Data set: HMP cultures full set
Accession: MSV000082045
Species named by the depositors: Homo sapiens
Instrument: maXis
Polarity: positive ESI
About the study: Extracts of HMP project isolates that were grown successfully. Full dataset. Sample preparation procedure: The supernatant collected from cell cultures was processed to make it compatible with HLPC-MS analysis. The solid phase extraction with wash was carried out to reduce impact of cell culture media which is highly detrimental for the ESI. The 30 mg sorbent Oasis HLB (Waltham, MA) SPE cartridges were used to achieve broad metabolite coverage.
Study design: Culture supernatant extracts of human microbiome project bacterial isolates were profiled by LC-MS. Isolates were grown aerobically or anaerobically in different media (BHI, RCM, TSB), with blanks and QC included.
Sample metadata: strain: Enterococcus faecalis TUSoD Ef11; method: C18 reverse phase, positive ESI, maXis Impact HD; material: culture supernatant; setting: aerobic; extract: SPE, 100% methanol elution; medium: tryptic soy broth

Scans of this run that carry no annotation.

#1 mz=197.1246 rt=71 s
81.9260:27
83.0608:21
98.0560:26
99.9797:24
100.0598:40
102.9618:35
103.9994:34
108.0634:34
120.9426:26
137.0143:31
149.0130:34
153.0575:24
154.0689:157
157.9932:24
158.9579:61
169.1278:201
174.9408:29
174.9704:22
180.1130:25
181.0935:31
192.9765:22
197.1249:999

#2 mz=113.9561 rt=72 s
74.9358:118
90.9399:622
94.9824:181
113.9565:999

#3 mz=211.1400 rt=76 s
86.0895:142
98.0522:41
110.0557:41
114.0847:96
123.0311:72
125.9795:57
127.1443:45
136.9816:27
138.1205:148
154.0672:293
155.1522:35
176.9701:49
183.1342:21
184.1481:76
194.1061:45
201.0100:39
211.1400:999

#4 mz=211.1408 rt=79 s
86.0877:164
97.9839:48
98.0585:35
114.0845:46
125.9803:50
127.9824:62
128.0816:68
135.9383:46
137.0648:48
138.1232:168
143.9876:60
153.0805:48
154.0667:129
157.0716:50
164.9790:35
168.9458:46
171.0359:37
175.0912:50
183.1513:66
187.9662:54
193.1421:64
211.1395:999

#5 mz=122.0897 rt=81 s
79.0441:30
95.0411:31
105.0613:999
106.0658:104
122.0912:151

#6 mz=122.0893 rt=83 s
79.0459:130
88.0103:27
96.0367:26
103.0414:25
105.0617:999
122.0899:197

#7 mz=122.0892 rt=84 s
79.0492:29
104.9687:34
105.0216:25
105.0619:999
106.0651:137
112.0317:32
122.0883:185

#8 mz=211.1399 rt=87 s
86.0501:46
86.0886:152
98.0540:38
125.0639:26
135.0025:41
138.0209:26
138.1187:36
150.0899:46
154.0665:36
156.0612:29
158.0947:33
165.0926:29
166.0692:47
166.1143:28
167.0500:41
168.9276:44
170.9603:23
183.1428:128
187.0242:57
211.1400:999

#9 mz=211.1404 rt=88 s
84.9487:13
86.0880:111
109.0803:13
117.0841:22
127.0779:15
128.0796:26
138.1148:18
154.0710:20
161.9999:21
163.9363:16
165.1395:21
166.1349:17
168.1327:15
182.9862:22
183.1461:44
189.0794:25
195.0726:19
209.1330:19
211.1401:999

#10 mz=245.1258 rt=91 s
105.0595:84
106.0281:100
120.0665:92
153.0347:79
153.0613:117
154.0735:192
155.8635:67
160.9534:88
182.9891:46
183.9956:75
189.1296:134
207.0150:100
219.0178:138
219.9732:121
227.2274:113
229.9414:75
232.9627:79
233.0306:92
238.9969:84
245.1243:999

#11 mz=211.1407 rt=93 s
86.0873:44
98.0518:124
114.0877:26
125.0651:24
125.1017:19
138.1214:16
140.1373:20
143.9878:26
148.9731:28
154.0661:128
155.1522:59
161.9998:24
183.1484:79
186.9600:19
188.9994:40
190.0808:22
197.9305:24
211.1405:999

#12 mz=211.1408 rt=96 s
80.0407:36
84.9511:53
86.0866:112
98.0514:38
105.9283:24
114.0844:44
125.9796:21
131.9897:36
133.9503:32
143.9895:59
150.0430:48
152.1116:30
153.0590:33
155.0747:29
162.0074:32
166.1208:45
183.1447:95
185.1611:51
193.0874:26
194.9880:50
199.0305:50
211.1398:999

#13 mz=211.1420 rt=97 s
86.0887:116
98.0463:29
113.0193:24
114.0867:55
125.9790:35
131.9226:30
138.1242:21
141.9732:33
149.0530:19
149.9880:20
153.0561:27
154.0724:40
155.1537:22
166.1156:27
168.0705:30
183.1403:47
197.1290:27
197.9922:24
211.1408:999

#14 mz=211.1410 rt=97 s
80.0469:43
86.0903:168
98.0530:107
105.0270:55
110.0473:43
130.9952:47
138.1216:43
143.9908:35
153.0578:27
154.0729:100
155.0374:41
155.1447:41
165.0012:47
168.9236:51
176.9833:68
178.9020:45
182.8101:41
183.1452:86
184.1523:35
188.0775:63
207.0190:27
211.1413:999

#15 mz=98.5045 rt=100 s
77.9896:123
79.0080:114
86.9958:508
88.0161:175
96.0021:999
96.9871:127

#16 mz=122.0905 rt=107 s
79.0443:307
105.0624:999
105.1064:62
106.0652:34
110.0059:57
113.9570:41
122.0896:254

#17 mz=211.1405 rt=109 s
76.9210:22
84.9521:61
86.0880:119
98.0508:67
99.0563:21
114.0833:66
127.9318:21
138.1179:52
139.1219:17
143.9931:23
150.0180:18
154.0719:45
162.0025:22
169.0925:20
183.1471:26
191.0178:27
193.1217:15
194.1209:15
211.1408:999

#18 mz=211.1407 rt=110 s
84.9543:51
86.0885:161
112.0141:69
113.9554:49
127.0334:69
131.0120:38
143.9882:42
149.0586:56
154.0670:87
155.1499:51
169.9445:78
175.0004:96
184.1423:45
194.1193:112
197.0081:58
211.1400:999

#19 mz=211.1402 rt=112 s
81.0218:20
84.9516:44
86.0880:135
87.0910:23
90.9676:13
98.0498:61
105.9272:24
114.0838:21
127.0733:15
131.9675:19
137.0657:15
138.1233:37
152.0472:19
154.0499:18
154.0668:22
183.1419:81
185.0387:27
187.0201:24
199.0295:27
199.9661:18
206.0253:17
211.1399:999

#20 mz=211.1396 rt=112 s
84.9528:21
86.0874:146
111.0720:26
114.0777:25
121.9099:12
138.1197:17
143.9917:41
145.0165:32
154.0715:19
155.1479:18
168.9469:29
173.0222:25
183.1473:44
186.9623:22
188.0173:27
189.9691:19
209.1200:14
211.1392:999

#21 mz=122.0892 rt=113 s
79.0454:43
85.0832:22
103.0414:34
105.0247:29
105.0622:999
106.0652:105
122.0888:103

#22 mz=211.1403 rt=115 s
86.0907:129
98.0484:16
114.0906:26
115.0924:16
138.1207:18
139.1245:13
150.9335:27
153.9070:27
153.9631:35
154.0683:91
183.1450:65
195.0822:40
195.1113:26
206.9809:26
211.1403:999

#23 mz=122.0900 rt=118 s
79.0461:127
103.0464:52
105.0625:999
106.0656:108
110.0313:51
122.0904:82

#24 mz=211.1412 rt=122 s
80.9294:19
84.9565:26
86.0885:116
87.0567:29
112.0686:25
114.0843:27
131.9244:21
137.9693:31
138.1209:130
150.1425:21
150.9309:18
153.0576:28
154.0667:62
155.0649:21
155.1499:18
183.1485:77
185.0598:23
186.9911:22
188.0170:24
190.0043:36
206.0311:23
211.1407:999

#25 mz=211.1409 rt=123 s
84.9494:21
86.0889:66
91.0475:46
111.0379:24
114.0838:81
138.1227:47
148.0284:42
149.9205:32
150.9288:29
154.0678:69
155.0019:30
155.0742:34
172.0421:35
182.9967:32
183.1478:143
189.0863:38
194.0798:23
200.9998:22
211.1400:999

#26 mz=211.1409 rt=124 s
84.9522:79
86.0511:31
86.0861:79
98.0541:50
114.0846:152
124.9817:46
125.9822:39
139.0752:67
140.1309:32
154.0707:56
155.1471:92
156.0186:44
159.8703:36
161.9970:56
166.1173:32
170.9591:36
183.1445:106
186.9548:36
187.9824:34
189.9996:38
194.1118:48
211.1413:999

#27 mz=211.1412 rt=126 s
84.9466:22
86.0890:176
98.0520:84
114.0839:54
118.9356:32
125.9823:49
138.1198:61
138.1392:34
147.9433:25
151.0034:28
154.0614:38
162.9619:25
167.1205:39
169.0722:24
170.9743:39
178.0151:49
183.1465:165
189.0816:50
200.9944:34
201.0271:43
208.9725:45
211.1402:999

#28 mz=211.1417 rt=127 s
85.0909:27
86.0882:120
88.9001:22
112.9776:26
114.0931:28
138.1188:24
148.9975:25
152.0108:16
154.0688:28
166.1115:31
178.0354:29
180.0966:34
183.1487:83
188.0162:39
211.1417:999

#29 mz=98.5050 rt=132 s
77.9884:196
86.9958:999
90.2513:50
96.0016:519
96.5023:138
98.5055:626

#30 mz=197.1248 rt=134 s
98.0524:41
98.9718:22
119.9605:36
124.1069:42
136.1053:21
138.0906:42
154.0678:78
157.0950:28
169.1273:139
170.1335:28
190.9900:44
197.1244:999

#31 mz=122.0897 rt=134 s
79.0427:28
103.0473:86
105.0380:38
105.0613:999
106.0650:104
110.0058:38
122.0906:247

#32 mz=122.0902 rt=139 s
79.0466:114
79.9712:29
95.0398:34
103.0500:47
104.0017:39
105.0370:24
105.0626:999
106.0518:34
108.9948:33
109.0220:31
113.9521:37
122.0905:263

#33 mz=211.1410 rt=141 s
84.9526:52
86.0883:245
98.0458:42
102.9626:50
114.0410:35
126.0747:55
138.1239:70
143.1150:28
143.9885:55
152.0648:31
153.0619:29
154.0697:155
155.1484:65
172.9561:59
173.9979:63
183.1430:109
184.1488:53
187.9815:52
194.1190:35
201.0030:70
211.1428:999

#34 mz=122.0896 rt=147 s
74.9330:29
79.0437:110
95.0423:35
103.0464:52
105.0624:999
105.9334:24
106.0620:23
122.0881:253

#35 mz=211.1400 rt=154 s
81.0312:36
84.9517:73
86.0877:142
87.0915:44
96.0714:43
98.0517:123
99.0534:46
110.0628:24
125.9744:28
138.1244:38
141.0534:57
143.9954:33
151.0352:41
152.9272:68
154.0633:87
155.1517:52
168.0927:52
169.1249:47
177.0336:27
183.1438:150
186.9547:44
211.1397:999

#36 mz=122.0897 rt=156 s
79.0461:137
99.9433:27
103.0479:48
105.0261:23
105.0627:999
106.0662:51
122.0910:406

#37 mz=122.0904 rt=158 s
79.0464:30
80.0516:25
99.0175:22
105.0628:999
106.0662:116
122.0889:162

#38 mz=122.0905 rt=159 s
77.0331:20
79.0456:107
105.0272:22
105.0624:999
108.9359:26
115.9340:26
122.0893:215

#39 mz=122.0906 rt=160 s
79.0447:69
96.9888:25
103.0478:48
105.0625:999
106.0641:40
113.9629:28
122.0899:213

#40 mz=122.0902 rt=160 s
79.0435:48
96.9993:27
103.0442:36
105.0635:999
106.0663:94
122.0914:179

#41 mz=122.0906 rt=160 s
79.0351:27
103.0468:50
105.0630:999
106.0319:39
106.0656:122
109.0216:24
113.9554:24
122.0872:164

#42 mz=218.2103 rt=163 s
90.9381:75
98.0908:101
106.0366:101
125.0336:115
149.0074:43
159.0904:133
175.0298:61
186.9918:104
189.1284:83
200.1991:194
202.1361:79
218.2088:999

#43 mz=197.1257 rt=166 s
74.9211:17
81.0585:33
95.0071:27
98.0534:24
109.0166:28
115.9476:30
124.9682:17
133.9584:18
142.1045:11
147.0300:37
152.1171:20
154.0368:19
154.0674:101
154.1535:23
169.1345:111
172.9854:33
174.9722:34
195.1133:35
197.1261:999

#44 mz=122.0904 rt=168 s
97.0165:21
105.0621:999
106.0666:101
110.0291:34
115.9934:28
122.0910:318

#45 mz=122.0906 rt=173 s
77.0298:42
103.0348:40
105.0410:26
105.0627:999
106.0671:131
122.0913:263

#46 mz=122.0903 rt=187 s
79.0452:114
103.0462:61
105.0622:999
106.0632:26
122.0886:192

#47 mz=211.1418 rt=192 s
82.0483:21
86.0880:106
87.0926:26
98.0527:35
98.0842:20
100.0674:28
107.0458:16
127.0733:16
138.1162:23
140.0486:17
153.0576:31
155.0720:17
155.1503:18
168.9875:21
183.1436:32
184.1505:20
188.0146:17
194.1118:25
195.0740:15
195.1031:31
199.0651:25
211.1409:999

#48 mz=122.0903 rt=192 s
77.0277:25
83.0546:27
103.0453:40
105.0219:27
105.0632:999
106.0669:153
122.0907:293

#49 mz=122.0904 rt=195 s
79.0461:97
95.0401:27
103.0499:29
105.0417:36
105.0628:999
106.0684:110
122.0891:190

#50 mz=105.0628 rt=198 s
79.0469:109
81.0073:118
105.0631:999

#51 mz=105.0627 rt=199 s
79.0453:170
88.0151:115
95.0558:103
103.0427:76
105.0628:999

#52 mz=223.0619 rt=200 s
81.0084:93
117.0142:97
120.9069:121
121.0708:105
139.9356:109
159.9643:89
166.9989:142
176.9645:85
176.9858:85
182.9572:89
188.9840:85
190.9967:384
191.9973:77
193.9846:117
206.9401:142
207.0214:121
207.1370:133
208.0388:129
209.0063:570
210.0058:170
213.0089:81
223.0606:999

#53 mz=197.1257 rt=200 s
100.0712:49
101.0746:56
119.0769:46
124.1036:43
125.0696:59
126.0475:54
139.9950:84
141.1367:61
154.0666:66
167.0240:74
169.1263:148
170.1311:74
174.9612:77
178.1092:41
197.1259:999

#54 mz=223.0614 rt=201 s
130.9937:93
151.0193:223
155.1111:74
159.0072:78
163.9660:81
164.9710:71
175.9756:71
176.9785:50
180.9379:81
181.1293:65
188.9655:65
190.9984:329
191.9898:90
196.9718:78
200.9964:50
202.9260:71
206.9909:59
207.0293:298
208.0352:152
209.0094:450
210.0095:112
223.0612:999

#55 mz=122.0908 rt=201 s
79.0445:61
90.9350:33
103.0446:32
105.0354:75
105.0627:999
106.0663:138
116.9799:26
122.0901:220

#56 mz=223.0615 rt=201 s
76.9202:166
128.0589:127
134.9219:121
144.0578:99
148.9730:149
149.0103:127
151.0213:127
159.0388:121
162.9528:110
163.1115:166
169.0333:155
177.1348:121
184.9867:177
191.0023:99
194.0973:144
194.9943:105
201.0580:171
207.0317:414
208.0189:110
211.1355:138
216.9921:177
223.0616:999

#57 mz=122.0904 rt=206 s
79.0456:104
103.0435:22
104.9956:25
105.0634:999
105.1061:21
106.0692:26
122.0919:110

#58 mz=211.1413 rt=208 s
86.0870:115
98.0549:66
114.0847:54
127.0794:30
130.0311:33
131.9243:25
138.1232:55
154.0619:28
166.1156:20
167.9498:23
168.9451:18
177.0066:34
183.1498:53
185.1633:23
201.0034:20
211.1426:999

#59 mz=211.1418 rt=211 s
86.0911:144
87.0921:37
98.0535:50
114.0850:66
117.9528:21
120.0280:27
125.0676:32
130.9939:26
131.9240:19
138.1224:37
144.9566:30
154.0613:21
155.0725:19
166.1470:27
175.0707:41
177.1238:40
183.1426:67
185.1582:28
194.1051:22
201.0036:26
204.9939:13
211.1411:999

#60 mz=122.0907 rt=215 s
79.0470:39
88.0152:45
103.0517:21
105.0629:999
106.0660:150
122.0903:259

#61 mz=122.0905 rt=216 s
77.0294:26
88.0168:24
98.0248:40
99.0121:35
105.0631:999
106.0645:122
110.0078:35
122.0891:325

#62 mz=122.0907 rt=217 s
99.9417:45
103.0473:45
105.0624:999
106.0685:108
113.9606:30
122.0890:364

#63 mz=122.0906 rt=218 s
77.0287:57
79.0452:152
94.0558:50
103.0560:61
105.0632:999
106.0670:122
122.0900:204
